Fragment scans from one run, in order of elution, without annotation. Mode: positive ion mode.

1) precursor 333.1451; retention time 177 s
# Ion m/z | Intensity
105.0320 | 125
126.0268 | 68
149.0596 | 999
150.0611 | 146
151.0677 | 40
151.0956 | 38
160.0280 | 42
167.0858 | 66
174.1267 | 70
175.0065 | 38
192.0232 | 44
195.0706 | 44
196.9454 | 42
218.0416 | 55
237.0774 | 59
242.1615 | 70
272.0901 | 55
274.0831 | 59
274.9893 | 74
292.9020 | 40
308.0317 | 55
310.8522 | 53

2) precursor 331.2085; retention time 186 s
# Ion m/z | Intensity
116.0741 | 54
149.0600 | 999
149.1035 | 46
151.0728 | 39
163.0337 | 34
167.0466 | 36
177.0574 | 51
199.1242 | 46
208.0323 | 34
221.0244 | 44
253.9747 | 42
261.7784 | 49
263.0753 | 42
288.9321 | 44
293.2107 | 42
295.8974 | 44
299.1510 | 49
301.1161 | 54
311.2928 | 41
329.1015 | 44
329.1983 | 95
331.2105 | 898

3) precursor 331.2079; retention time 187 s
# Ion m/z | Intensity
105.0338 | 37
137.9690 | 38
144.1025 | 38
149.0344 | 35
149.0591 | 870
150.0699 | 30
187.0553 | 29
189.0062 | 33
205.0182 | 60
211.8720 | 31
234.2463 | 31
262.9696 | 31
281.0355 | 27
297.1515 | 39
298.0549 | 31
299.9573 | 30
300.0603 | 38
301.0515 | 48
303.8206 | 30
312.1998 | 27
329.1974 | 147
331.2104 | 999

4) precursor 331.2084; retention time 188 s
# Ion m/z | Intensity
105.0377 | 28
107.0847 | 22
128.0547 | 21
149.0604 | 292
189.0867 | 18
196.1405 | 24
215.1078 | 21
218.9117 | 20
226.9561 | 19
233.0992 | 19
255.0524 | 19
257.9967 | 19
259.8655 | 20
266.1107 | 19
290.0176 | 20
298.0683 | 21
299.0359 | 19
301.1188 | 25
312.3857 | 22
313.1284 | 19
329.1953 | 89
331.2082 | 999

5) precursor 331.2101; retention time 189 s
# Ion m/z | Intensity
83.0593 | 17
97.1033 | 20
149.0610 | 490
150.0614 | 30
177.1684 | 17
208.0761 | 18
217.1850 | 27
225.9962 | 18
227.1191 | 17
247.1644 | 23
247.9870 | 32
253.9399 | 24
255.0536 | 22
260.0902 | 24
271.1670 | 26
291.0204 | 19
305.1089 | 19
315.1346 | 17
326.8593 | 22
329.1492 | 21
329.1870 | 85
331.2096 | 999

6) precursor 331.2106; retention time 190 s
# Ion m/z | Intensity
105.0333 | 22
113.0618 | 17
132.9253 | 22
149.0600 | 261
150.9747 | 17
176.9375 | 22
197.0359 | 22
218.9939 | 19
233.9744 | 26
238.9666 | 30
239.0401 | 25
241.0940 | 18
247.0496 | 27
247.0825 | 21
266.2516 | 21
280.0916 | 20
283.1058 | 27
301.0767 | 17
302.0767 | 24
320.8725 | 24
329.1925 | 82
331.2064 | 999

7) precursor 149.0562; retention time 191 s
# Ion m/z | Intensity
77.0408 | 405
97.0064 | 472
99.0431 | 378
105.0350 | 999
106.0419 | 391
122.0189 | 230
130.0031 | 270
130.9715 | 270
131.0881 | 270

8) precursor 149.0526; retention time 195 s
# Ion m/z | Intensity
100.8907 | 200
105.0331 | 999
106.0126 | 227
121.9671 | 182
122.0173 | 400
128.0155 | 236
131.0130 | 227
131.0633 | 309
132.0036 | 336
136.0485 | 291
146.0065 | 227

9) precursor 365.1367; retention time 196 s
# Ion m/z | Intensity
89.8629 | 58
120.0798 | 43
127.0386 | 53
145.0495 | 61
149.0196 | 71
191.9021 | 71
200.7760 | 46
224.1267 | 101
243.0661 | 68
245.1416 | 89
250.9345 | 56
262.8792 | 63
276.9415 | 61
282.1442 | 43
294.0771 | 83
300.1732 | 81
320.1251 | 48
326.9721 | 56
333.1409 | 61
339.2227 | 68
349.1849 | 48
365.1360 | 999

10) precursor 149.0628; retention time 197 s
# Ion m/z | Intensity
97.9900 | 149
105.0342 | 999
132.0071 | 321

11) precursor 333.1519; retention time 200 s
# Ion m/z | Intensity
77.0367 | 72
105.0353 | 106
149.0607 | 999
174.0388 | 85
194.0855 | 72
203.0721 | 69
211.0793 | 85
215.0812 | 77
217.1037 | 80
225.1088 | 69
226.0596 | 93
240.0884 | 72
241.0975 | 69
255.1146 | 175
265.0464 | 95
277.0022 | 101
283.1131 | 175
294.1386 | 95
301.1213 | 225
302.1232 | 87
323.0365 | 82
331.2125 | 98

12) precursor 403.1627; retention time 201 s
# Ion m/z | Intensity
163.0619 | 83
172.0412 | 71
172.0806 | 71
177.0076 | 74
177.0268 | 104
204.0571 | 80
214.1398 | 98
274.9312 | 83
308.0467 | 92
312.1771 | 77
314.1213 | 110
327.9431 | 71
337.2173 | 86
345.1226 | 89
351.1245 | 74
364.6793 | 134
369.0188 | 98
369.9880 | 92
371.2180 | 101
392.9221 | 83
394.0314 | 95
403.1641 | 999

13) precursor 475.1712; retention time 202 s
# Ion m/z | Intensity
124.0714 | 30
170.0866 | 28
189.0916 | 35
198.0888 | 37
198.1243 | 47
211.1228 | 48
213.0221 | 32
224.0958 | 51
224.9702 | 29
225.0994 | 43
239.1179 | 41
254.1186 | 33
256.1263 | 38
270.1299 | 28
271.0979 | 43
271.1458 | 85
272.1484 | 53
299.1382 | 999
300.1422 | 211
323.1286 | 30
331.2117 | 38
475.1723 | 266

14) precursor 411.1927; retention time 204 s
# Ion m/z | Intensity
119.0487 | 83
131.0710 | 69
145.0299 | 242
146.9471 | 62
147.0434 | 276
149.0584 | 157
154.9431 | 81
163.0367 | 67
176.9829 | 78
177.0205 | 64
177.0559 | 999
178.0606 | 170
235.1420 | 200
237.0320 | 87
263.1911 | 64
264.9970 | 62
265.1526 | 258
266.1586 | 85
273.9522 | 69
291.1413 | 97
387.0839 | 83
397.0922 | 62

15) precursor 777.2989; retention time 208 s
# Ion m/z | Intensity
157.0893 | 22
163.0457 | 26
304.0312 | 22
332.8624 | 23
338.0146 | 25
373.0294 | 28
454.6656 | 27
463.0609 | 26
463.1833 | 999
464.1890 | 349
465.1912 | 199
481.0198 | 22
500.2949 | 33
509.9719 | 24
516.6199 | 24
552.1642 | 26
552.3909 | 23
636.0515 | 32
644.0097 | 24
719.3008 | 26
736.3933 | 26
773.8120 | 28

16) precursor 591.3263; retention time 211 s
# Ion m/z | Intensity
96.0502 | 95
192.9783 | 88
208.1070 | 82
212.1942 | 95
228.0621 | 88
255.0169 | 128
255.9600 | 102
271.1154 | 105
314.0657 | 85
333.1784 | 105
343.1646 | 999
344.1297 | 85
344.1685 | 318
345.1761 | 98
365.1480 | 105
397.0873 | 128
407.0492 | 92
421.0053 | 111
428.1563 | 92
466.2271 | 177
510.6545 | 102
589.2974 | 134

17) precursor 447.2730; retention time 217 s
# Ion m/z | Intensity
117.0362 | 79
121.0992 | 85
151.0784 | 79
187.1512 | 82
198.0258 | 125
215.0585 | 94
220.0348 | 82
235.7389 | 100
246.9114 | 76
250.0543 | 100
264.1708 | 76
308.1243 | 88
312.2531 | 76
321.1377 | 88
338.0060 | 121
369.2100 | 94
391.2028 | 79
400.4869 | 79
429.1888 | 106
444.6555 | 91
445.2393 | 146
447.2745 | 999

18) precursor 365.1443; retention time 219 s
# Ion m/z | Intensity
133.0634 | 510
139.0618 | 510
168.0349 | 688
219.0877 | 510
235.0896 | 533
245.0706 | 999
245.1911 | 533
251.1839 | 865
254.8766 | 910
260.0760 | 533
298.9058 | 533
304.1299 | 621
314.1269 | 510
314.1591 | 799
322.9971 | 732
331.0552 | 510
332.0179 | 555
336.8329 | 799
337.2070 | 732
340.1164 | 621
350.2402 | 777
363.2051 | 510

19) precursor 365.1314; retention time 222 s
# Ion m/z | Intensity
95.0852 | 489
105.0329 | 836
133.0827 | 693
191.0224 | 937
202.8109 | 550
221.9816 | 489
232.9993 | 489
244.8761 | 489
245.9472 | 408
250.9808 | 530
252.9594 | 469
263.1276 | 408
281.9514 | 693
285.1785 | 428
299.0897 | 408
301.1298 | 510
315.0162 | 489
317.1977 | 510
349.2400 | 571
349.9329 | 856
363.1763 | 999
363.2140 | 510

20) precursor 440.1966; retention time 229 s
# Ion m/z | Intensity
98.0622 | 85
100.1148 | 90
117.0327 | 123
145.0300 | 123
149.0603 | 199
163.0351 | 74
177.0540 | 999
178.0591 | 131
201.0289 | 93
220.0501 | 87
235.0718 | 76
312.9798 | 76
323.0953 | 101
324.1005 | 93
325.1020 | 87
351.0349 | 87
355.0246 | 79
355.0927 | 82
371.9627 | 82
393.1294 | 101
423.4919 | 109
430.7213 | 87

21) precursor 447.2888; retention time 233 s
# Ion m/z | Intensity
84.0796 | 62
99.0456 | 70
135.0779 | 59
156.1015 | 82
173.0776 | 70
187.0319 | 70
197.0103 | 82
251.1977 | 73
259.1152 | 73
262.1338 | 67
282.8198 | 64
292.0434 | 100
300.8630 | 85
304.1412 | 76
312.0281 | 73
350.2959 | 100
424.1848 | 76
436.4866 | 76
439.1739 | 62
445.2125 | 94
445.7344 | 97
447.2832 | 999

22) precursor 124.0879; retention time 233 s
# Ion m/z | Intensity
83.0600 | 108
84.0440 | 53
84.9611 | 53
97.0296 | 73
124.0863 | 999

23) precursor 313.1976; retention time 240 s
# Ion m/z | Intensity
105.0344 | 150
123.1080 | 54
125.0941 | 61
149.0607 | 999
150.0625 | 52
175.0403 | 54
194.9390 | 54
199.1194 | 61
201.1295 | 70
204.9530 | 47
214.9953 | 61
229.9543 | 52
231.1286 | 61
232.0959 | 58
246.9816 | 52
284.9022 | 52
288.9225 | 74
295.2203 | 61
300.1460 | 54
301.0628 | 58
307.0061 | 58
313.1979 | 550

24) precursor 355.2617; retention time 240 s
# Ion m/z | Intensity
93.0720 | 126
99.0458 | 91
133.1002 | 141
135.1157 | 101
142.0765 | 88
145.1017 | 179
149.0938 | 110
157.0963 | 104
159.1389 | 119
171.0004 | 94
179.1402 | 88
187.1451 | 138
201.0202 | 88
207.0205 | 107
218.9420 | 101
245.1530 | 97
274.1754 | 91
311.1427 | 94
314.0324 | 94
327.0487 | 97
339.1564 | 104
355.2655 | 999

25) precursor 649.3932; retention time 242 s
# Ion m/z | Intensity
109.0352 | 101
186.0750 | 61
247.1608 | 61
277.8836 | 66
327.2442 | 68
334.6780 | 81
337.1044 | 999
338.1147 | 212
340.2264 | 76
392.9877 | 68
393.0590 | 63
433.3278 | 61
438.3566 | 66
455.3555 | 116
491.1956 | 73
496.1546 | 68
504.4163 | 91
534.9822 | 81
587.9743 | 68
598.7701 | 66
629.2486 | 63
632.7388 | 71

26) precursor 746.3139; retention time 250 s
# Ion m/z | Intensity
224.1014 | 57
253.1322 | 56
269.1198 | 47
297.1265 | 927
298.1296 | 87
299.1316 | 129
330.1720 | 48
437.2010 | 53
447.1602 | 47
449.0643 | 51
449.2130 | 66
523.2396 | 48
530.2136 | 72
541.0733 | 48
566.3878 | 47
583.0915 | 56
583.2560 | 999
584.2582 | 254
585.2507 | 165
586.2560 | 45
661.2489 | 65
746.3156 | 316

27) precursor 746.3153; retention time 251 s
# Ion m/z | Intensity
225.1052 | 68
236.0965 | 40
280.1168 | 48
297.1244 | 557
298.1279 | 112
299.1385 | 140
327.9833 | 40
330.1512 | 45
422.1566 | 42
435.1742 | 54
436.2116 | 43
450.1914 | 52
451.1865 | 47
452.2169 | 47
566.2485 | 43
583.1740 | 47
583.2568 | 999
584.2635 | 307
585.2617 | 117
667.4082 | 45
717.9763 | 48
746.3162 | 306

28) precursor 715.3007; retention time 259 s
# Ion m/z | Intensity
210.1093 | 89
238.1156 | 85
285.1315 | 95
297.1269 | 668
298.1248 | 71
299.1340 | 81
324.1991 | 71
503.0619 | 69
568.3282 | 69
569.1745 | 69
574.7850 | 71
583.2584 | 999
584.2611 | 369
585.2621 | 105
586.2689 | 87
590.5347 | 73
614.3033 | 107
617.3797 | 69
631.8881 | 69
667.2393 | 89
705.2986 | 71
715.3052 | 613

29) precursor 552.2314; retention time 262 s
# Ion m/z | Intensity
176.1484 | 119
215.1761 | 77
255.0908 | 119
287.1566 | 86
357.2741 | 86
395.2293 | 132
396.2325 | 113
406.1555 | 94
413.2393 | 389
429.3217 | 90
431.2535 | 88
432.2553 | 88
465.2090 | 77
493.1955 | 222
494.1973 | 176
511.2070 | 263
512.2169 | 75
513.1985 | 140
520.3328 | 92
529.2224 | 999
530.2183 | 176
531.2139 | 190

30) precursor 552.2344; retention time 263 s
# Ion m/z | Intensity
124.0816 | 67
201.1700 | 80
251.1010 | 118
255.0774 | 72
337.1067 | 122
395.2237 | 259
413.2354 | 284
414.2433 | 183
431.2514 | 269
432.2491 | 80
446.2442 | 69
449.2585 | 69
468.1830 | 78
493.1880 | 311
494.1945 | 135
511.2023 | 379
511.6562 | 74
512.1981 | 122
529.2186 | 999
530.2235 | 267
531.2228 | 78
547.2403 | 88

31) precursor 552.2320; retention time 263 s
# Ion m/z | Intensity
142.9326 | 85
147.1136 | 95
190.9621 | 100
269.1103 | 85
294.9293 | 97
331.1642 | 85
337.1062 | 124
395.2277 | 430
413.2376 | 554
414.2444 | 134
431.2516 | 306
432.2611 | 102
473.0924 | 90
491.4998 | 92
493.1962 | 211
511.2056 | 338
512.2079 | 231
513.2312 | 151
529.2174 | 999
530.2191 | 216
531.1981 | 114
547.2291 | 92

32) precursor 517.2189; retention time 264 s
# Ion m/z | Intensity
131.0016 | 96
142.9376 | 999
149.0610 | 96
161.0588 | 86
171.1065 | 92
206.9687 | 79
208.1046 | 96
218.1198 | 171
241.8736 | 102
266.9326 | 86
267.0369 | 99
341.0948 | 86
356.3045 | 82
362.9634 | 92
393.0370 | 168
438.3369 | 92
495.9933 | 115
496.5513 | 96
497.2015 | 135
506.0434 | 109
508.2278 | 89
517.2245 | 577

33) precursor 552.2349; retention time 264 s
# Ion m/z | Intensity
175.1509 | 78
299.1440 | 102
395.2324 | 189
409.2186 | 61
413.2426 | 415
414.2457 | 83
415.2422 | 58
431.2504 | 93
449.0594 | 68
493.2003 | 153
494.2037 | 63
495.1831 | 63
511.2051 | 309
512.2162 | 70
513.2068 | 80
529.2204 | 999
530.2158 | 194
531.2062 | 75
532.2151 | 70
536.2878 | 82
547.2212 | 124
552.2343 | 88

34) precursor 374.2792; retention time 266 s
# Ion m/z | Intensity
133.1048 | 77
149.1361 | 156
159.1214 | 79
160.1217 | 88
161.1303 | 152
167.1072 | 81
173.1350 | 105
186.1393 | 75
195.1392 | 79
199.1514 | 74
202.1596 | 75
207.1398 | 84
213.1683 | 100
273.1865 | 82
319.2510 | 140
337.2564 | 188
355.2167 | 112
355.2664 | 999
356.2650 | 314
357.2793 | 296
372.2510 | 107
374.2782 | 249

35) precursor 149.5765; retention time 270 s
# Ion m/z | Intensity
99.0025 | 267
105.0330 | 999
107.9445 | 297
113.9615 | 158
122.0247 | 356
124.0287 | 267
129.0640 | 277

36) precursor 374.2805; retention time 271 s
# Ion m/z | Intensity
119.0860 | 46
133.1016 | 30
145.1018 | 68
147.1191 | 31
157.1026 | 35
159.1186 | 64
171.1176 | 35
185.1337 | 47
199.1489 | 55
213.1656 | 56
227.1435 | 35
227.1818 | 42
239.1809 | 140
245.1557 | 63
247.1713 | 42
254.2042 | 75
273.1864 | 44
337.2545 | 65
355.2655 | 999
356.2685 | 309
357.2710 | 34
374.2798 | 118

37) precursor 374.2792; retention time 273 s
# Ion m/z | Intensity
119.0865 | 26
131.0869 | 30
145.1025 | 46
147.1174 | 27
159.1187 | 58
161.1337 | 26
171.1171 | 27
185.1339 | 45
199.1495 | 67
213.1654 | 61
227.1435 | 32
227.1821 | 42
239.1814 | 107
245.1552 | 68
254.2043 | 59
273.1866 | 35
319.2442 | 28
337.2544 | 59
355.2654 | 999
356.2686 | 298
357.2721 | 40
374.2788 | 84

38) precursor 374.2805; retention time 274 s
# Ion m/z | Intensity
131.0866 | 22
145.1015 | 52
147.1176 | 25
159.1188 | 55
171.1180 | 28
173.1346 | 24
183.1183 | 25
185.1340 | 38
199.1497 | 64
213.1662 | 54
227.1810 | 37
239.1810 | 90
245.1543 | 84
246.1555 | 22
247.1731 | 21
254.2042 | 50
319.2432 | 24
337.2540 | 49
355.2655 | 999
356.2689 | 302
357.2720 | 37
374.2795 | 87

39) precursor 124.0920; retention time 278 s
# Ion m/z | Intensity
83.0596 | 799
84.9497 | 999

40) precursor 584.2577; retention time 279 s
# Ion m/z | Intensity
137.0295 | 171
194.0802 | 184
201.1044 | 136
202.9893 | 140
209.1046 | 219
225.1098 | 136
267.2672 | 140
271.1149 | 197
297.1254 | 688
299.0278 | 149
299.1391 | 241
317.1429 | 145
337.1078 | 245
355.2748 | 145
422.1920 | 131
429.3211 | 140
435.1955 | 166
450.2068 | 180
459.0885 | 162
509.2137 | 171
570.5179 | 193
584.2587 | 999

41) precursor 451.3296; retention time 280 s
# Ion m/z | Intensity
76.0385 | 49
147.1152 | 49
159.1151 | 73
161.1330 | 59
173.1312 | 70
175.1492 | 66
189.1647 | 46
201.1678 | 59
213.1644 | 52
215.1757 | 54
229.1995 | 66
238.1418 | 59
239.1796 | 49
250.1356 | 52
255.2112 | 59
321.2616 | 157
339.2655 | 182
414.3034 | 999
415.3071 | 477
416.3127 | 50
432.3124 | 255
433.3108 | 100

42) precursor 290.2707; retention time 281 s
# Ion m/z | Intensity
122.0285 | 87
122.0848 | 85
163.0036 | 53
164.1198 | 44
170.9611 | 46
173.0834 | 60
178.9996 | 73
209.0253 | 44
209.1589 | 62
223.0066 | 57
225.1186 | 46
237.1893 | 64
242.2513 | 269
242.9105 | 44
257.0704 | 37
271.0129 | 41
271.0528 | 41
288.2490 | 37
288.2929 | 41
290.2723 | 999

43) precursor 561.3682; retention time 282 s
# Ion m/z | Intensity
117.0909 | 177
121.1025 | 83
131.0219 | 70
191.9420 | 120
193.0856 | 70
242.9904 | 73
285.0712 | 114
324.1278 | 73
326.7309 | 91
333.1380 | 91
348.0959 | 81
349.2718 | 75
359.0233 | 83
367.1925 | 75
367.3524 | 86
422.3340 | 70
436.9743 | 70
497.1320 | 86
499.2604 | 99
535.3010 | 73
547.3693 | 73
561.3621 | 999

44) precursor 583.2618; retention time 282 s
# Ion m/z | Intensity
136.0092 | 28
159.9232 | 26
209.1123 | 37
211.1212 | 25
225.1043 | 28
229.1572 | 27
237.1057 | 50
238.1140 | 24
252.1275 | 25
269.1307 | 50
270.1433 | 31
297.0829 | 26
297.1266 | 282
298.1348 | 79
299.1389 | 23
330.1696 | 35
337.2018 | 36
495.2176 | 25
499.2198 | 36
521.0291 | 30
524.2514 | 24
583.2596 | 999

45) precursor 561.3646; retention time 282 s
# Ion m/z | Intensity
127.1102 | 85
139.0160 | 88
150.1348 | 104
184.0024 | 85
243.1533 | 91
247.0674 | 91
270.1293 | 78
285.2451 | 153
337.1141 | 78
337.9653 | 81
338.2122 | 81
346.9294 | 88
390.4534 | 85
392.9943 | 85
397.0806 | 91
463.2759 | 85
518.8464 | 81
537.0234 | 85
541.2563 | 88
543.2705 | 81
543.3683 | 143
561.3587 | 999

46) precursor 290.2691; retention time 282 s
# Ion m/z | Intensity
85.1048 | 49
95.0867 | 64
167.0327 | 47
175.0150 | 76
178.9997 | 59
195.0312 | 39
220.9338 | 88
228.2357 | 49
230.9731 | 83
242.2194 | 59
242.2557 | 181
245.0184 | 61
256.1427 | 88
257.9458 | 78
290.2735 | 999

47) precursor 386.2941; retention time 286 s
# Ion m/z | Intensity
95.0869 | 59
140.0679 | 55
144.1026 | 55
146.9436 | 75
149.0612 | 70
165.1731 | 59
183.0244 | 57
183.1552 | 75
183.1773 | 112
231.0174 | 57
277.0122 | 64
310.1318 | 73
322.2503 | 51
337.9673 | 70
340.9767 | 53
341.0061 | 53
351.0072 | 57
352.2477 | 73
367.3402 | 51
383.1995 | 66
384.2667 | 77
386.2967 | 999

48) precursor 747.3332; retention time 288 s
# Ion m/z | Intensity
125.0317 | 180
160.9049 | 109
162.0536 | 84
185.1206 | 103
215.1375 | 109
233.1783 | 87
253.1220 | 90
269.0236 | 96
271.1505 | 112
282.0870 | 121
299.1407 | 999
300.1403 | 290
308.0758 | 87
461.1892 | 177
464.9971 | 87
510.3454 | 93
556.9813 | 100
570.2544 | 109
662.5137 | 84
707.5231 | 90
732.1927 | 112
747.3259 | 165

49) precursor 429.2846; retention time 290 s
# Ion m/z | Intensity
106.0534 | 110
121.0957 | 83
133.0991 | 93
147.1258 | 136
161.1280 | 93
172.1217 | 133
193.0453 | 86
199.1526 | 96
271.1161 | 86
283.0839 | 93
310.2393 | 90
331.2187 | 96
335.6977 | 136
349.1502 | 106
376.2096 | 133
377.1060 | 100
402.1097 | 96
404.0348 | 116
405.9962 | 106
411.2567 | 110
411.3152 | 86
429.2833 | 999

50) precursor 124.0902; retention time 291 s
# Ion m/z | Intensity
102.9739 | 80
117.9603 | 60
124.0867 | 999

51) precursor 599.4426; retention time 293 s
# Ion m/z | Intensity
115.0760 | 124
117.0913 | 999
175.1331 | 461
176.1377 | 89
179.0207 | 61
193.1436 | 67
210.1275 | 61
233.1758 | 512
234.1859 | 106
253.1368 | 93
255.1222 | 81
291.2149 | 158
303.1409 | 57
303.2758 | 65
349.2746 | 106
367.2672 | 73
451.4587 | 61
479.2755 | 61
506.2796 | 59
555.2355 | 71
562.5079 | 63
599.4359 | 256

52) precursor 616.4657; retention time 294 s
# Ion m/z | Intensity
117.0910 | 893
175.1385 | 723
182.9726 | 468
185.9566 | 542
206.9605 | 489
243.9426 | 744
245.9388 | 999
246.9225 | 978
285.9528 | 606
287.9579 | 542
309.9514 | 659
329.9651 | 425
351.9568 | 766
383.3343 | 702
393.9713 | 457
413.9857 | 425
433.9954 | 414
455.9884 | 680
477.9942 | 532
540.0021 | 988
558.0142 | 585
600.4285 | 521

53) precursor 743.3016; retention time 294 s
# Ion m/z | Intensity
118.0668 | 66
152.0679 | 74
183.0895 | 69
227.1149 | 140
253.0041 | 64
269.1317 | 66
282.1388 | 88
285.1303 | 66
287.1414 | 76
299.1405 | 999
300.0953 | 64
300.1401 | 114
300.7300 | 66
309.1218 | 66
415.0826 | 64
457.1710 | 240
461.0930 | 71
461.1875 | 197
585.2608 | 90
625.8124 | 64
721.4770 | 104
743.2968 | 138

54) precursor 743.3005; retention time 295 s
# Ion m/z | Intensity
171.0007 | 55
189.0176 | 53
227.1249 | 63
241.1336 | 80
252.9486 | 50
278.8129 | 53
281.1284 | 95
297.1294 | 62
299.1401 | 999
300.1478 | 175
300.8388 | 60
308.1190 | 48
314.9980 | 47
355.9089 | 53
363.9823 | 53
430.0400 | 53
457.1583 | 79
458.1605 | 144
461.1940 | 99
644.0167 | 77
662.2472 | 58
740.4966 | 58

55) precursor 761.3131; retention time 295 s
# Ion m/z | Intensity
117.9602 | 81
207.0698 | 92
226.1064 | 83
235.0280 | 89
241.1362 | 89
257.1346 | 81
288.1274 | 89
297.1232 | 299
299.1405 | 528
299.2085 | 86
300.1519 | 143
475.1738 | 999
476.1769 | 186
574.3934 | 89
583.2660 | 259
584.2653 | 137
596.3036 | 81
758.4055 | 102
758.9082 | 143
759.2256 | 132
759.2905 | 773
761.3167 | 164

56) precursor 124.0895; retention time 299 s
# Ion m/z | Intensity
120.9785 | 55
124.0884 | 999

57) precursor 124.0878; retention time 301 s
# Ion m/z | Intensity
84.9576 | 50
124.0886 | 999

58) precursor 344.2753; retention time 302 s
# Ion m/z | Intensity
85.0274 | 862
131.0568 | 220
137.1331 | 156
144.9567 | 193
155.1004 | 165
163.0399 | 165
163.0730 | 999
171.0413 | 174
175.0916 | 229
188.1209 | 193
221.1585 | 339
231.0354 | 220
231.9979 | 321
242.0341 | 220
252.0695 | 220
252.9335 | 248
259.0096 | 275
277.9774 | 165
301.1739 | 220
309.1750 | 248
325.2572 | 266
326.2446 | 431

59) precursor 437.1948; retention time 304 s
# Ion m/z | Intensity
130.9993 | 45
133.1034 | 55
152.1160 | 49
179.0672 | 45
191.0905 | 47
240.1321 | 55
250.9443 | 53
258.0605 | 49
289.0249 | 53
293.1704 | 59
313.9846 | 65
326.9311 | 53
339.3009 | 51
360.0678 | 51
364.0728 | 47
369.1450 | 51
401.3126 | 55
406.1617 | 53
408.0637 | 51
420.2445 | 65
435.2084 | 72
437.1917 | 999

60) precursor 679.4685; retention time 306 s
# Ion m/z | Intensity
196.0554 | 41
288.9487 | 55
316.2144 | 49
337.1099 | 123
365.1476 | 102
373.1620 | 39
380.0731 | 55
422.1394 | 41
490.6875 | 44
494.7826 | 48
506.8380 | 39
538.5125 | 58
538.7560 | 41
539.5497 | 64
558.9973 | 39
607.1149 | 49
612.2161 | 42
655.0370 | 42
658.9921 | 39
661.0530 | 44
677.4470 | 44
679.4708 | 999

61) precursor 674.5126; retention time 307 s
# Ion m/z | Intensity
113.0008 | 178
175.1305 | 407
195.0247 | 237
207.1115 | 185
208.0645 | 207
263.2407 | 207
284.1084 | 207
311.1385 | 207
337.1170 | 192
348.9000 | 237
365.0259 | 252
365.1330 | 311
368.8724 | 185
392.0985 | 207
465.3521 | 207
510.1273 | 185
538.5546 | 222
579.0174 | 200
583.2502 | 244
613.0020 | 200
657.4909 | 451
674.5042 | 999

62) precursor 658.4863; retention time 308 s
# Ion m/z | Intensity
105.0731 | 118
117.0910 | 999
135.0961 | 77
136.9233 | 85
144.9818 | 77
173.1342 | 80
175.0945 | 77
175.1393 | 304
176.1404 | 224
195.1181 | 109
233.1752 | 200
291.2239 | 144
307.1273 | 80
351.0048 | 80
400.0351 | 109
423.0826 | 80
550.2748 | 80
569.1583 | 88
571.7870 | 106
599.5031 | 88
630.1988 | 80
656.3571 | 150

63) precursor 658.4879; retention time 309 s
# Ion m/z | Intensity
87.0451 | 83
87.0780 | 68
115.0770 | 92
117.0905 | 999
167.0739 | 66
175.1369 | 428
176.1352 | 168
197.9675 | 73
233.1756 | 289
291.0117 | 73
337.1082 | 163
349.0439 | 63
358.9978 | 63
359.0677 | 100
447.1031 | 73
483.3484 | 97
492.9364 | 73
505.7317 | 90
538.0267 | 95
593.8420 | 66
599.4392 | 87
609.1522 | 66

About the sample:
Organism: Homo sapiens
Instrument: impact
This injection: method: C18 reverse phase, ESI positive, Maxis Impact HD; extract: ethanol-water (9:1); material: feces; clinical group: healthy; time: day 0
Title: Malawi Legume Study
